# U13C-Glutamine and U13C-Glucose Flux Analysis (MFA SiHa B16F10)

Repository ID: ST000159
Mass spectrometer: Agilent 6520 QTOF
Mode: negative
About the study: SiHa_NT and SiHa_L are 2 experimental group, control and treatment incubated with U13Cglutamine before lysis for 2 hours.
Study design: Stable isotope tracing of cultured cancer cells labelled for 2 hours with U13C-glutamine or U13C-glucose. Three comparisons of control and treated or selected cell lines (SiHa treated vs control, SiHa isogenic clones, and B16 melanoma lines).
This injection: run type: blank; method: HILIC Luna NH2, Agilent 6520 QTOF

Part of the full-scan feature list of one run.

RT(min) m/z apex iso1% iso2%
2.27 379.200 1.8e3 - -
2.27 527.272 1.7e3 - -
2.27 505.247 1.3e3 - -
2.27 225.102 1.2e3 - -
2.27 535.306 1.1e3 - -
2.27 415.194 1.1e3 - -
2.29 469.235 2.0e3 - -
2.29 299.138 1.3e3 - -
2.29 491.274 1.1e3 - -
2.29 335.161 1.1e3 - -
2.29 617.317 1.0e3 - -
2.30 435.232 1.5e3 - -
2.30 409.221 1.5e3 - -
2.30 523.274 1.3e3 - -
2.30 451.230 1.2e3 - -
2.30 555.274 1.2e3 - -
2.30 307.190 1.2e3 - -
2.30 259.117 1.1e3 - -
2.30 497.260 9.9e2 - -
2.30 569.311 9.3e2 - -
2.32 317.159 1.5e3 - -
2.32 447.243 1.3e3 - -
2.32 509.270 1.3e3 - -
2.32 367.219 1.2e3 - -
2.32 583.304 1.1e3 - -
2.32 427.197 1.0e3 - -
2.32 430.249 1.0e3 - -
2.32 307.186 1.0e3 - -
2.34 793.317 1.7e3 - -
2.34 241.106 1.6e3 - -
2.34 375.195 1.6e3 - -
2.34 303.073 1.3e3 - -
2.34 347.174 1.2e3 - -
2.34 390.310 1.1e3 - -
2.34 507.260 9.5e2 - -
2.35 334.150 1.5e3 - -
2.35 587.309 1.2e3 - -
2.35 463.261 1.1e3 - -
2.35 139.076 9.7e2 - -
2.35 327.181 9.3e2 - -
2.37 308.296 2.1e3 - -
2.37 428.337 1.2e3 - -
2.37 263.105 9.8e2 - -
2.39 356.334 1.8e3 32 -
2.39 160.043 1.3e3 - -
2.40 403.203 1.4e3 - -
2.44 716.597 1.9e3 - -
2.44 403.309 1.7e3 - -
2.45 286.102 1.8e3 - -
2.45 205.159 1.7e3 - -
2.45 241.103 1.4e3 - -
2.45 775.609 1.2e3 - -
2.47 761.578 1.7e3 58 38
2.47 167.040 1.2e3 - -
2.47 346.284 1.1e3 - -
2.47 415.187 1.0e3 - -
2.47 233.044 9.7e2 - -
2.47 655.581 9.4e2 - -
2.49 150.938 1.6e3 - -
2.49 261.058 1.3e3 - -
2.49 445.196 1.0e3 - -
2.49 241.217 9.7e2 - -
2.49 317.153 9.3e2 - -
2.50 187.973 2.0e3 - -
2.50 298.048 1.8e3 - -
2.50 200.988 1.7e3 - -
2.50 371.063 1.7e3 - -
2.50 299.044 1.4e3 - -
2.50 553.193 1.3e3 - -
2.50 421.216 1.2e3 - -
2.50 717.586 1.1e3 - -
2.52 324.917 1.8e3 - -
2.52 779.516 1.7e3 - -
2.52 316.927 1.6e3 - -
2.52 384.883 1.4e3 - -
2.52 437.232 1.4e3 - -
2.52 641.331 1.3e3 - -
2.52 303.077 1.3e3 - -
2.52 143.107 1.2e3 - -
2.52 691.977 1.1e3 - -
2.52 581.303 1.0e3 - -
2.52 237.090 9.7e2 - -
2.52 537.273 9.6e2 - -
2.54 587.316 2.0e3 50 68
2.54 391.196 1.9e3 - -
2.54 727.994 1.8e3 - -
2.54 585.320 1.8e3 - -
2.54 511.273 1.8e3 - -
2.54 483.243 1.8e3 - -
2.54 940.001 1.7e3 - -
2.54 509.260 1.7e3 - -
2.54 303.072 1.4e3 - -
2.54 366.876 1.3e3 - -
2.54 411.219 1.3e3 - -
2.54 705.556 1.2e3 - -
2.54 253.072 1.1e3 - -
2.54 138.935 1.1e3 - -
2.54 351.096 1.1e3 - -
2.54 689.355 1.0e3 - -
2.54 393.208 9.5e2 - -
2.55 377.271 2.0e3 - -
2.55 474.842 1.8e3 - -
2.55 357.000 1.6e3 - -
2.55 214.914 1.6e3 - -
2.55 659.337 1.5e3 - -
2.55 646.532 1.4e3 - -
2.55 689.345 1.2e3 - -
2.55 643.334 1.1e3 - -
2.55 188.973 1.1e3 - -
2.55 257.083 1.1e3 - -
2.55 497.255 1.1e3 - -
2.55 625.325 1.0e3 - -
2.55 350.912 9.9e2 - -
2.55 287.103 9.7e2 - -
2.55 685.349 9.6e2 - -
2.55 823.422 9.4e2 - -
2.55 761.384 9.2e2 - -
2.57 583.306 2.0e3 - -
2.57 525.269 2.0e3 - -
2.57 613.305 1.9e3 52 -
2.57 691.343 1.9e3 - -
2.57 335.906 1.9e3 - -
2.57 555.270 1.9e3 - -
2.57 435.224 1.8e3 - -
2.57 629.309 1.8e3 - -
2.57 557.276 1.6e3 - -
2.57 195.031 1.6e3 - -
2.57 567.289 1.5e3 - -
2.57 615.316 1.5e3 - -
2.57 466.125 1.5e3 - -
2.57 659.348 1.5e3 - -
2.57 137.936 1.5e3 - -
2.57 631.316 1.4e3 - -
2.57 687.350 1.4e3 - -
2.57 703.347 1.4e3 - -
2.57 444.134 1.4e3 - -
2.57 641.324 1.3e3 - -
2.57 733.378 1.3e3 - -
2.57 489.213 1.3e3 - -
2.57 523.271 1.3e3 - -
2.57 749.381 1.3e3 - -
2.57 338.895 1.2e3 - -
2.57 765.382 1.2e3 - -
2.57 569.303 1.2e3 - -
2.57 495.260 1.1e3 - -
2.57 455.234 1.1e3 - -
2.57 633.316 1.1e3 - -
2.57 649.310 1.0e3 - -
2.57 715.367 1.0e3 - -
2.57 519.222 1.0e3 - -
2.57 661.341 9.8e2 - -
2.57 751.569 9.7e2 - -
2.57 807.421 9.5e2 - -
2.57 777.386 9.5e2 - -
2.57 603.305 9.3e2 - -
2.59 681.531 1.6e3 - -
2.59 635.233 1.3e3 - -
2.59 563.260 1.2e3 - -
2.59 747.380 1.1e3 - -
2.59 519.112 1.1e3 - -
2.59 503.229 1.1e3 - -
2.59 545.260 1.1e3 - -
2.59 731.376 1.0e3 - -
2.59 705.348 9.6e2 - -
2.60 120.038 1.5e3 - -
2.60 793.326 1.3e3 - -
2.60 233.153 1.2e3 - -
2.60 559.283 1.0e3 - -
2.60 255.084 9.9e2 - -
2.62 325.034 2.0e3 - -
2.62 517.219 1.2e3 - -
2.62 544.278 1.0e3 - -
2.64 416.264 9.3e2 - -
2.67 944.939 1.8e3 - -
2.67 349.077 1.2e3 - -
2.72 994.936 1.9e3 - -
2.74 407.170 1.3e3 - -
2.75 174.061 1.4e3 - -
2.80 177.896 1.2e3 - -
2.80 393.291 1.1e3 - -
2.82 305.081 1.0e3 - -
2.87 310.995 1.8e3 - -
2.89 273.881 9.5e2 - -
2.92 272.102 2.0e3 - -
2.92 159.891 1.3e3 - -
2.94 208.935 1.1e3 - -
2.95 192.910 1.9e3 - -
2.95 209.069 1.7e3 - -
2.95 286.104 1.3e3 - -
2.97 116.960 1.2e3 - -
2.99 394.866 1.4e3 31 55
2.99 259.920 9.9e2 - -
3.04 159.894 1.4e3 - -
3.04 330.985 1.2e3 - -
3.05 393.285 1.1e3 - -
3.09 381.240 1.3e3 - -
3.09 260.917 9.5e2 - -
3.10 325.026 1.9e3 - -
3.10 395.252 1.5e3 - -
3.10 261.059 1.4e3 - -
3.12 274.881 1.3e3 - -
3.12 294.889 1.0e3 - -
3.14 291.098 1.3e3 - -
3.15 351.221 1.9e3 - -
3.15 337.898 1.8e3 - -
3.15 225.080 1.4e3 - -
3.15 349.074 1.1e3 - -
3.17 335.224 1.6e3 - -
3.17 321.212 1.6e3 - -
3.17 409.246 1.5e3 - -
3.17 277.119 1.1e3 - -
3.19 465.299 1.7e3 - -
3.19 297.029 1.7e3 - -
3.19 381.234 1.6e3 - -
3.19 233.045 1.4e3 - -
3.19 483.299 9.7e2 - -
3.20 321.208 2.0e3 - -
3.20 337.206 1.8e3 - -
3.20 395.245 1.2e3 - -
3.20 368.976 1.1e3 - -
3.22 309.176 9.8e2 - -
3.24 257.924 1.6e3 - -
3.24 367.233 1.5e3 - -
3.24 464.267 1.3e3 - -
3.24 363.221 1.3e3 - -
3.24 323.190 9.3e2 - -
3.25 212.076 1.2e3 - -
3.25 345.089 9.2e2 - -
3.27 367.240 1.8e3 - -
3.27 174.059 1.8e3 - -
3.27 338.896 1.4e3 - -
3.27 312.905 1.2e3 - -
3.27 353.198 1.1e3 - -
3.27 250.142 9.3e2 - -
3.27 262.073 9.2e2 - -
3.29 279.163 2.0e3 - -
3.29 209.068 1.8e3 - -
3.29 417.213 1.3e3 - -
3.29 309.180 9.7e2 - -
3.30 352.858 1.5e3 - -
3.32 330.991 1.4e3 - -
3.32 409.240 1.3e3 - -
3.32 116.961 1.2e3 - -
3.32 432.271 1.1e3 - -
3.34 283.070 1.2e3 - -
3.34 294.887 1.1e3 - -
3.34 276.102 9.2e2 - -
3.39 259.922 1.1e3 - -
3.39 220.065 1.0e3 - -
3.39 171.136 9.2e2 - -
3.40 499.149 1.3e3 - -
3.40 183.012 1.2e3 - -
3.40 274.053 9.9e2 - -
3.40 251.133 9.6e2 - -
3.44 485.136 1.3e3 - -
3.44 273.099 9.6e2 - -
3.45 465.166 1.8e3 - -
3.45 307.163 1.6e3 - -
3.45 327.187 1.4e3 - -
3.47 235.181 1.1e3 - -
3.49 249.034 2.1e3 - -
3.50 196.996 1.3e3 - -
3.52 325.031 1.9e3 - -
3.52 443.131 1.5e3 35 -
3.52 340.197 1.0e3 - -
3.52 330.918 9.9e2 - -
3.54 440.873 1.1e3 - -
3.55 275.165 1.3e3 - -
3.55 210.930 1.2e3 - -
3.57 120.037 1.4e3 - -
3.59 174.059 1.9e3 - -
3.60 176.895 1.3e3 - -
3.60 393.288 1.2e3 - -
3.62 442.134 1.1e3 - -
3.62 294.889 1.1e3 - -
3.62 345.088 1.0e3 - -
3.62 253.070 9.6e2 - -
3.64 367.356 1.9e3 - -
3.64 345.012 1.5e3 - -
3.67 381.367 1.4e3 - -
3.67 409.235 1.4e3 - -
3.67 263.105 1.1e3 - -
3.69 549.318 1.1e3 - -
3.70 367.242 1.7e3 - -
3.70 293.891 1.3e3 - -
3.70 409.403 1.3e3 35 -
3.70 389.022 1.0e3 - -
3.70 248.043 9.5e2 - -
3.70 318.888 9.3e2 - -
3.70 404.977 9.2e2 - -
3.72 325.310 2.0e3 25 -
3.74 233.047 1.6e3 - -
3.75 440.870 9.7e2 - -
3.77 335.902 1.7e3 - -
3.77 390.965 9.9e2 - -
3.79 291.099 1.9e3 - -
3.79 353.141 1.2e3 - -
3.80 339.323 1.3e3 - -
3.80 318.148 1.2e3 - -
3.80 294.892 1.1e3 - -
3.80 311.293 1.0e3 - -
3.82 465.159 1.3e3 - -
3.84 352.857 1.5e3 32 -
3.85 257.926 1.4e3 - -
3.85 409.240 1.3e3 - -
3.89 176.896 1.5e3 - -
3.89 263.105 1.0e3 - -
3.92 345.089 1.2e3 - -
3.94 465.167 1.8e3 - -
3.94 276.100 9.9e2 - -
3.94 389.017 9.2e2 - -
3.95 448.989 9.3e2 - -
3.97 281.248 1.4e3 - -
3.97 192.910 9.5e2 - -
3.99 332.270 1.3e3 - -
4.00 234.080 9.2e2 - -
4.02 409.235 1.0e3 - -
4.05 234.921 9.4e2 - -
4.07 286.102 1.5e3 - -
4.07 220.065 1.1e3 - -
4.09 291.101 1.8e3 - -
4.09 220.062 1.0e3 - -
4.10 196.994 1.2e3 - -
4.10 259.923 1.0e3 - -
4.14 338.896 1.5e3 - -
4.14 194.059 1.1e3 - -
4.14 143.107 1.1e3 - -
4.14 393.291 1.0e3 - -
4.15 286.104 1.3e3 - -
4.15 287.100 9.5e2 - -
4.19 261.057 1.9e3 - -
4.19 409.238 1.3e3 - -
4.24 176.897 1.7e3 - -
4.24 334.145 1.7e3 - -
4.24 312.905 1.5e3 - -
4.24 443.127 1.3e3 - -
4.24 290.059 1.2e3 - -
4.24 277.120 1.1e3 - -
4.24 274.053 1.0e3 - -
4.25 233.047 1.7e3 - -
4.27 263.050 1.3e3 - -
4.29 318.152 1.1e3 - -
4.29 259.920 9.5e2 - -
4.39 263.101 9.3e2 - -
4.42 356.994 2.0e3 - -
4.44 269.215 1.8e3 - -
4.44 352.857 1.5e3 - -
4.45 208.935 1.7e3 - -
4.45 294.890 1.4e3 - -
4.45 353.140 1.3e3 - -
4.45 330.918 1.2e3 - -
4.45 939.999 1.1e3 - -
4.47 297.027 1.7e3 - -
4.50 234.922 9.4e2 - -
4.54 291.101 1.7e3 - -
4.54 345.093 9.2e2 - -
4.55 290.063 1.1e3 - -
4.55 442.136 9.7e2 - -
4.59 202.053 1.4e3 - -
4.59 353.134 1.2e3 - -
4.65 345.099 1.1e3 - -
4.65 196.996 1.0e3 - -
4.65 274.053 9.5e2 - -
4.65 442.134 9.3e2 - -
4.67 233.922 1.0e3 - -
4.67 276.098 1.0e3 - -
4.69 286.102 1.9e3 - -
4.69 209.069 1.9e3 - -
4.69 353.141 1.0e3 - -
4.70 116.960 1.1e3 - -
4.70 277.119 1.1e3 - -
4.70 235.181 1.0e3 - -
4.72 168.965 9.7e2 - -
4.75 248.045 1.2e3 - -
4.75 599.234 1.1e3 57 -
4.77 257.927 1.1e3 - -
4.79 356.994 2.0e3 35 -
4.79 290.063 1.2e3 - -
4.79 195.039 9.2e2 - -
4.80 293.177 1.1e3 - -
4.82 465.167 1.6e3 - -
4.84 353.143 1.3e3 - -
4.84 293.174 1.2e3 - -
4.84 185.154 1.0e3 - -
4.84 212.078 9.7e2 - -
4.85 261.058 1.7e3 - -
4.85 286.104 1.5e3 - -
4.85 237.093 1.1e3 - -
4.89 272.105 1.7e3 - -
4.89 349.075 1.1e3 - -
4.90 225.080 1.4e3 - -
4.94 409.231 1.3e3 - -
4.94 273.099 9.8e2 - -
4.95 310.987 1.0e3 - -
4.95 349.078 1.0e3 - -
4.97 442.139 9.6e2 - -
4.99 335.904 1.7e3 - -
4.99 263.102 9.8e2 - -
5.00 220.063 1.1e3 - -
5.04 409.239 1.1e3 - -
